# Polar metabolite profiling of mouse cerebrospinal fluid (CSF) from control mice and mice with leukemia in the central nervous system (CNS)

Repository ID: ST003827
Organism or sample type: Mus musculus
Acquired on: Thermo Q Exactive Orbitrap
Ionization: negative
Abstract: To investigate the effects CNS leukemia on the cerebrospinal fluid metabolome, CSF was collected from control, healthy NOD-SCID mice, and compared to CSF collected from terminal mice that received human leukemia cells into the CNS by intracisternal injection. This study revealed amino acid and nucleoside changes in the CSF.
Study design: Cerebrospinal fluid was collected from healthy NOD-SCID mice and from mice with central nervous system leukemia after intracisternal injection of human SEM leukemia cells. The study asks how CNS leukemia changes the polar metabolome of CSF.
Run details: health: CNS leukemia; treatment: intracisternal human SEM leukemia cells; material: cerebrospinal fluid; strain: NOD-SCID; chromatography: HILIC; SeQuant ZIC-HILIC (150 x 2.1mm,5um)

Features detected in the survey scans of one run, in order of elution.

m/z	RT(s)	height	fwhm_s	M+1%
100.012	546	6.3e5	16	-
509.096	546	5.7e5	16	-
134.989	546	5.4e5	19	-
406.100	546	5.4e5	14	-
383.064	546	5.3e5	14	-
104.035	546	5.2e5	6	-
393.104	546	5.1e5	5	-
376.089	546	4.9e5	10	-
277.944	546	4.8e5	6	-
387.024	546	4.6e5	11	-
455.051	546	4.5e5	5	-
523.112	546	4.3e5	14	-
527.044	546	4.2e5	13	-
438.095	547	2.8e6	10	-
428.030	547	1.2e6	10	-
366.073	547	6.5e5	8	-
161.046	547	3.2e6	17	-
380.065	547	7.7e5	10	-
263.022	547	7.6e5	9	-
281.031	547	7.1e5	11	-
426.938	547	5.7e5	5	-
321.064	547	5.4e5	25	-
280.057	547	4.8e5	5	-
261.073	547	4.6e5	8	-
248.078	547	4.2e5	5	-
159.030	549	5.1e6	32	-
142.015	549	2.7e6	41	-
246.034	549	1.9e6	18	-
221.031	549	9.9e5	11	-
453.070	549	7.5e5	12	-
222.062	549	6.5e5	9	-
549.091	549	6.3e5	11	-
181.072	549	4.7e5	8	-
465.105	549	4.4e5	11	-
321.083	550	4.2e6	13	12
377.054	550	1.3e6	7	-
453.106	550	7.2e5	11	-
143.035	550	3.3e6	25	-
418.068	550	1.4e6	11	-
385.042	550	1.2e6	13	-
293.069	550	1.0e6	14	-
328.068	550	9.8e5	21	-
282.062	550	9.2e5	10	-
391.053	550	8.9e5	29	-
278.057	550	8.4e5	13	-
202.036	550	7.4e5	17	-
391.069	550	6.5e5	10	-
394.070	550	6.3e5	10	-
198.041	550	6.1e5	27	-
325.059	550	5.7e5	16	-
397.080	550	5.2e5	17	-
481.101	550	5.0e5	11	-
185.046	550	4.4e5	10	-
155.001	552	4.6e6	99	-
153.031	552	2.2e6	81	-
140.035	552	2.2e6	57	-
135.025	552	1.6e6	10	-
131.035	552	1.3e6	33	-
158.046	552	1.2e6	32	-
260.041	552	7.0e5	12	-
365.073	552	4.4e5	19	-
438.079	552	4.2e5	11	-
407.064	553	1.1e6	13	-
379.033	554	3.5e6	15	-
379.070	554	2.5e6	11	13
465.070	554	2.5e6	11	18
437.075	554	2.5e6	15	-
357.047	554	2.0e6	13	-
417.049	554	1.9e6	5	6
389.054	554	1.6e6	11	-
305.033	554	1.6e6	45	-
165.020	554	1.0e6	24	-
257.982	554	1.0e6	3	-
112.040	554	8.8e5	51	-
181.062	554	8.4e5	32	-
173.046	554	8.3e5	14	-
378.074	554	6.7e5	10	-
363.057	554	6.6e5	13	-
304.037	554	6.4e5	10	-
433.044	554	6.2e5	10	-
444.048	554	6.0e5	13	-
416.053	554	4.5e5	10	-
190.072	554	4.4e5	8	-
186.041	554	4.3e5	6	-
325.126	554	4.3e5	8	-
146.065	555	3.2e6	13	-
163.061	555	9.7e5	92	-
197.977	555	9.0e5	16	-
202.072	555	7.9e5	21	-
87.045	555	6.0e5	14	-
384.051	555	5.7e5	10	-
133.041	555	4.4e5	8	-
264.073	557	4.7e6	13	10
383.048	557	4.2e6	10	-
127.051	557	3.8e6	14	-
445.044	557	2.6e6	11	-
390.037	557	2.0e6	10	-
277.038	557	1.5e6	28	-
102.028	557	1.4e6	24	-
353.993	557	1.4e6	15	-
115.040	557	8.0e5	43	-
464.073	557	7.4e5	11	-
378.037	557	6.6e5	18	-
146.059	557	6.1e5	10	-
372.051	557	4.6e5	6	-
395.064	558	1.1e6	19	-
425.004	558	6.1e5	9	-
125.024	558	3.2e6	84	-
362.042	558	1.9e6	14	-
130.051	558	8.3e5	61	-
191.029	558	8.2e5	16	-
446.047	558	5.4e5	10	-
123.009	558	5.3e5	13	-
111.020	558	5.0e5	8	-
191.027	558	4.8e5	14	-
390.049	558	4.8e5	17	-
417.061	558	4.6e5	7	-
380.037	558	4.3e5	11	-
342.062	560	6.0e5	10	-
130.999	560	1.8e6	30	-
160.062	560	1.6e6	32	-
126.003	560	1.5e6	13	-
142.051	560	1.3e6	41	-
125.002	560	7.2e5	73	-
153.991	560	5.7e5	13	-
156.030	560	5.5e5	24	-
145.051	560	5.0e5	8	-
288.073	560	4.7e5	16	-
338.017	560	4.4e5	8	-
341.073	562	1.1e6	14	-
113.036	562	8.1e5	16	-
139.051	562	8.0e5	48	-
191.011	562	8.0e5	13	-
168.030	562	7.9e5	29	-
429.049	562	6.6e5	13	-
151.994	562	5.3e5	61	-
101.044	562	5.3e5	27	-
194.046	562	4.8e5	11	-
164.057	562	4.3e5	8	-
319.048	563	2.1e6	13	-
355.052	563	1.9e6	16	-
300.040	563	1.8e6	9	-
112.052	563	1.6e6	56	-
135.025	563	1.2e6	6	-
449.075	563	1.2e6	6	-
82.030	563	1.1e6	92	-
120.038	563	1.0e6	16	-
393.080	563	8.9e5	7	-
348.063	563	8.7e5	10	-
197.996	563	8.0e5	21	-
297.026	563	7.0e5	14	-
163.052	563	6.8e5	59	-
131.046	563	6.7e5	8	-
271.004	563	6.5e5	10	-
387.038	563	6.5e5	21	-
125.036	563	4.9e5	27	-
340.061	563	4.8e5	16	-
255.051	563	4.7e5	5	-
289.037	563	4.5e5	25	-
349.060	564	3.5e6	11	-
345.028	564	9.1e5	19	-
346.047	564	4.6e5	11	-
339.058	565	4.3e6	14	-
135.056	565	4.1e6	70	-
175.017	565	2.5e6	14	-
350.976	565	2.5e6	4	-
374.042	565	2.4e6	13	-
152.989	565	1.9e6	6	-
175.031	565	1.9e6	8	-
347.043	565	1.8e6	11	-
307.067	565	1.5e6	17	-
376.042	565	1.4e6	11	-
570.999	565	1.4e6	3	-
359.043	565	1.3e6	10	-
135.036	565	1.2e6	24	-
266.088	565	1.1e6	28	-
421.063	565	1.1e6	14	9
316.036	565	9.7e5	11	-
361.023	565	8.8e5	19	-
379.053	565	8.2e5	11	-
300.073	565	5.8e5	15	-
128.007	565	5.6e5	21	-
314.052	565	5.6e5	6	-
586.993	565	5.3e5	3	-
318.052	565	5.2e5	10	-
348.094	565	5.2e5	5	-
276.988	565	4.2e5	3	-
439.074	565	4.2e5	22	-
351.057	566	2.7e6	11	-
317.033	566	2.7e6	13	12
109.041	566	2.6e6	172	-
134.046	566	1.9e6	16	-
182.046	566	9.4e5	48	-
174.017	566	6.8e5	14	-
411.105	566	4.4e5	11	-
120.067	566	4.4e5	22	-
183.078	566	4.4e5	24	-
255.233	566	4.3e5	5	-
156.996	566	4.2e5	14	-
177.029	568	4.5e6	13	-
380.093	568	2.6e6	24	19
406.010	568	2.1e6	17	-
327.048	568	1.4e6	21	-
201.021	568	1.2e6	13	-
423.079	568	1.2e6	43	20
349.042	568	1.2e6	13	-
136.040	568	1.0e6	206	-
122.025	568	1.0e6	81	-
183.030	568	8.3e5	54	-
278.999	568	8.3e5	14	-
154.051	568	7.1e5	91	-
137.025	568	6.6e5	19	-
179.046	568	6.6e5	8	-
184.062	568	6.3e5	27	-
116.007	568	5.5e5	11	-
373.041	568	5.4e5	13	-
175.039	568	5.3e5	8	-
411.079	568	5.1e5	14	-
507.080	568	4.8e5	13	-
396.971	568	4.4e5	5	-
399.058	568	4.4e5	13	-
441.089	568	4.4e5	11	-
200.057	570	2.5e6	14	-
187.025	570	2.5e6	18	-
186.004	570	9.8e5	16	-
166.054	570	7.6e5	40	-
138.056	570	5.9e5	29	-
211.002	570	5.7e5	14	-
437.095	570	4.3e5	5	-
174.077	570	4.2e5	10	-
391.089	571	8.4e5	30	-
385.063	571	3.6e6	12	-
345.058	571	2.4e6	21	-
563.987	571	1.2e6	20	-
226.036	571	9.6e5	14	-
152.035	571	8.7e5	83	-
228.052	571	7.8e5	18	-
275.022	571	7.1e5	19	-
453.102	571	6.3e5	12	-
244.046	571	5.6e5	27	-
265.020	571	5.2e5	11	-
202.036	571	4.5e5	8	-
401.073	571	4.2e5	16	-
225.100	572	1.7e6	12	-
255.062	572	5.0e5	14	-
329.052	573	1.7e6	19	-
135.025	573	9.7e5	8	-
197.977	573	9.0e5	18	-
212.057	573	6.7e5	27	-
393.049	573	6.0e5	14	-
153.990	573	5.9e5	62	-
189.041	573	5.2e5	43	-
386.066	573	4.9e5	10	-
227.068	573	4.4e5	12	-
136.060	573	4.4e5	13	-
360.026	573	4.1e5	5	-
364.992	574	1.7e6	4	17
426.938	574	7.7e5	4	-
570.999	574	6.9e5	3	-
586.994	574	5.9e5	3	-
257.982	574	2.6e6	3	-
151.051	574	1.6e6	124	-
362.994	574	8.9e5	3	-
259.985	574	8.1e5	3	-
211.025	574	6.4e5	57	-
123.056	576	4.1e6	119	-
169.014	576	2.6e6	16	-
138.020	576	2.2e6	92	-
153.019	576	1.1e6	56	-
147.056	576	8.4e5	62	-
164.036	576	6.2e5	22	-
369.047	576	6.2e5	28	-
155.018	576	5.6e5	40	-
156.001	576	4.4e5	6	-
182.010	577	4.1e6	22	-
351.038	577	3.7e6	20	-
177.041	577	2.0e6	16	-
422.004	577	1.9e6	8	-
255.015	577	8.6e5	13	-
185.987	577	7.5e5	13	-
188.057	577	6.5e5	24	-
184.025	577	5.9e5	46	-
292.076	577	5.9e5	13	-
337.089	577	5.3e5	20	-
375.999	577	4.8e5	11	-
348.057	577	4.6e5	14	-
100.012	577	4.5e5	13	-
337.078	577	4.2e5	37	-
324.094	577	4.1e5	11	-
229.977	579	4.5e6	13	-
291.073	579	4.4e6	14	-
243.015	579	1.6e6	11	-
171.030	579	1.3e6	70	-
278.052	579	5.8e5	16	-
197.057	579	4.9e5	10	-
381.068	579	4.5e5	11	-
333.028	581	4.4e6	35	12
465.070	581	1.6e6	29	-
271.046	581	1.0e6	32	-
350.042	581	9.8e5	16	-
321.028	581	7.2e5	47	-
210.034	581	6.5e5	16	-
200.986	581	5.5e5	37	-
483.080	581	4.8e5	14	-
352.042	581	4.6e5	18	-
216.051	581	4.5e5	19	-
401.058	582	5.0e6	15	-
463.054	582	9.1e5	15	26
427.055	582	2.5e6	12	-
419.068	582	1.9e6	14	-
371.048	582	1.6e6	19	-
383.064	582	1.4e6	16	-
332.032	582	1.1e6	17	-
397.044	582	9.4e5	18	-
172.025	582	8.3e5	33	-
382.101	582	7.5e5	9	-
191.011	582	6.5e5	18	-
315.036	582	6.4e5	21	-
131.024	582	6.3e5	22	-
191.013	582	5.4e5	16	-
129.024	582	4.6e5	10	-
352.058	582	4.6e5	13	-
353.037	582	4.4e5	18	-
408.048	583	2.4e6	13	-
381.049	583	2.3e6	16	-
426.058	583	4.5e5	11	-
74.025	584	3.7e6	18	-
104.035	584	3.6e6	30	-
304.068	584	3.0e6	20	15
292.068	584	2.9e6	20	-
153.067	584	2.2e6	108	-
219.051	584	1.4e6	35	-
135.025	584	7.8e5	19	-
402.061	584	7.4e5	11	11
295.067	584	7.3e5	27	-
435.060	584	6.3e5	23	-
288.084	584	6.2e5	13	-
191.029	584	5.8e5	10	-
481.065	584	5.6e5	7	-
170.046	584	5.6e5	18	-
523.075	584	5.3e5	28	-
213.041	584	5.1e5	32	-
101.044	584	4.9e5	16	-
142.008	584	4.2e5	29	-
257.031	585	1.2e6	19	-
406.072	585	7.8e5	19	-
108.042	585	7.5e5	19	-
389.073	585	6.9e5	37	-
495.081	585	6.6e5	19	-
380.053	585	5.8e5	13	-
322.050	585	5.5e5	19	-
214.049	585	5.3e5	10	-
156.030	585	5.0e5	33	-
237.125	585	4.5e5	16	-
259.046	587	1.6e6	21	14
321.047	587	3.7e6	25	-
339.960	587	3.0e6	16	-
204.023	587	1.3e6	16	-
297.883	587	6.2e5	40	-
100.988	587	5.0e5	10	-
118.015	587	4.6e5	21	-
239.020	587	4.2e5	8	-
317.052	588	7.4e5	19	-
197.996	589	8.1e5	38	-
197.979	589	7.5e5	13	-
650.042	589	6.0e5	30	-
120.067	589	4.7e5	43	-
207.051	589	4.5e5	35	-
88.012	589	4.4e5	21	-
405.068	590	4.4e6	19	-
174.041	590	2.3e6	14	-
410.103	590	2.1e6	19	-
174.088	590	1.9e6	13	-
322.079	590	8.3e5	30	-
251.041	590	7.8e5	15	-
137.025	590	6.3e5	43	-
192.052	590	4.5e5	29	-
340.963	590	4.3e5	13	-
273.025	591	4.6e6	18	11
134.046	592	2.8e6	18	-
229.036	592	2.7e6	14	-
152.060	592	2.5e6	13	-
174.077	592	5.8e5	19	-
164.035	592	4.9e5	32	-
206.031	592	4.6e5	11	-
380.037	592	4.5e5	21	-
131.083	593	2.1e6	13	-
80.965	593	1.6e6	456	-
295.886	595	7.6e5	32	-
333.047	595	4.4e6	18	-
121.041	595	2.3e6	129	-
301.057	595	1.8e6	15	-
185.009	595	9.3e5	18	-
367.089	595	7.7e5	31	-
351.057	595	6.9e5	26	-
240.118	595	5.6e5	6	-
223.046	595	4.3e5	8	-
201.041	597	4.1e6	14	10
239.115	597	3.5e6	13	-
249.062	597	2.7e6	17	10
